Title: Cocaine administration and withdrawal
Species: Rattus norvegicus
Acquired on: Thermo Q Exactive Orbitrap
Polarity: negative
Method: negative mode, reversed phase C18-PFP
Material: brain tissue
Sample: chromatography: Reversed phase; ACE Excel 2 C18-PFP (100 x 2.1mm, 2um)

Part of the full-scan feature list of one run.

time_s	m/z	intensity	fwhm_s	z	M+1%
208	849.3	6.2e3	3	-	-
208	943.9	6.0e3	1	-	-
208	980.5	5.8e3	2	-	-
208	996.9	5.3e3	2	-	-
208	634.4	1.4e4	3	1	34
208	947.6	8.6e3	3	-	-
208	997.3	7.2e3	2	-	-
208	129.0	6.3e3	5	-	-
208	967.6	5.8e3	3	1	86
208	907.7	5.6e3	3	-	-
208	831.4	5.2e3	5	-	-
208	610.6	5.0e3	3	-	-
209	612.1	6.1e3	3	-	-
209	443.3	5.8e3	2	-	-
209	908.0	5.3e3	4	1	67
209	329.2	3.6e4	2	1	17
209	386.3	1.1e4	2	1	28
210	792.1	1.6e4	2	1	40
210	939.3	8.3e3	3	-	-
210	969.7	5.6e3	5	-	-
210	727.2	1.1e4	2	-	-
210	759.2	6.9e3	4	-	-
210	426.3	5.9e3	2	-	-
210	778.3	5.6e3	5	-	-
210	922.8	5.4e3	2	-	-
211	328.3	9.5e3	2	-	-
211	323.2	5.9e3	3	-	-
211	758.3	5.6e3	2	-	-
211	870.4	5.4e3	2	-	-
211	801.8	1.4e4	2	-	-
211	777.8	5.7e3	3	-	-
212	849.7	2.1e4	3	1	48
212	195.1	1.2e4	4	1	13
212	239.0	9.4e3	2	-	-
212	372.3	5.9e3	2	-	-
212	873.2	1.2e4	2	-	-
212	679.9	6.4e3	3	-	-
213	708.6	1.9e4	2	1	33
213	375.1	1.5e4	2	-	-
213	872.8	1.3e4	4	-	-
213	739.1	6.2e3	2	1	68
213	377.1	9.9e3	2	1	28
213	431.2	7.6e3	3	-	-
213	719.2	6.3e3	3	-	-
213	841.0	5.2e3	4	-	-
214	900.8	7.2e3	2	1	64
214	360.1	6.3e3	2	1	32
214	141.0	5.2e3	3	-	-
214	872.4	5.2e3	5	-	-
215	598.4	2.9e4	2	-	-
215	997.5	2.6e4	2	1	42
215	638.9	2.8e4	2	-	-
215	375.0	1.4e4	2	-	-
215	756.3	5.6e3	3	-	-
216	892.9	6.4e3	3	-	-
217	487.4	2.0e4	2	1	31
217	473.4	9.4e3	2	1	27
217	457.3	5.4e3	2	-	-
217	527.0	2.5e4	2	1	28
217	489.3	8.9e3	2	-	-
217	865.0	8.3e3	4	1	88
217	512.3	7.9e3	3	-	-
217	908.7	5.1e3	4	1	52
218	984.0	6.3e3	2	-	-
218	778.0	6.1e3	3	-	-
218	901.1	5.6e3	3	-	-
218	816.4	1.2e4	2	-	-
218	777.3	6.8e3	2	-	-
218	866.3	5.2e3	3	-	-
219	794.7	1.5e4	3	1	19
219	428.3	1.0e4	5	1	31
219	806.0	9.7e3	3	1	62
219	321.2	5.2e3	3	-	-
220	243.2	1.1e4	3	1	28
220	828.3	1.1e4	3	-	-
220	796.1	5.6e3	3	-	-
220	856.8	2.5e4	2	-	-
220	926.9	1.1e4	3	1	43
220	336.2	5.9e3	3	-	-
220	662.4	5.6e3	3	-	-
221	915.7	3.4e4	4	1	14
221	903.4	1.0e4	3	1	44
221	955.4	7.7e3	3	1	78
221	935.2	5.8e3	8	1	41
221	915.4	1.9e4	6	1	74
221	944.7	1.4e4	3	1	41
221	898.5	9.0e3	4	-	-
222	405.2	2.1e4	3	1	26
222	945.3	6.8e3	5	-	-
222	143.1	1.4e4	4	-	-
222	968.6	5.6e3	4	-	-
223	969.4	2.4e4	2	-	-
223	694.5	1.8e4	2	-	-
223	926.3	1.7e4	3	-	-
223	581.3	1.5e4	3	-	-
223	852.8	5.9e3	3	-	-
223	777.5	2.7e4	3	-	-
223	881.5	2.1e4	4	1	28
223	745.4	1.7e4	2	-	-
223	969.0	1.4e4	3	-	-
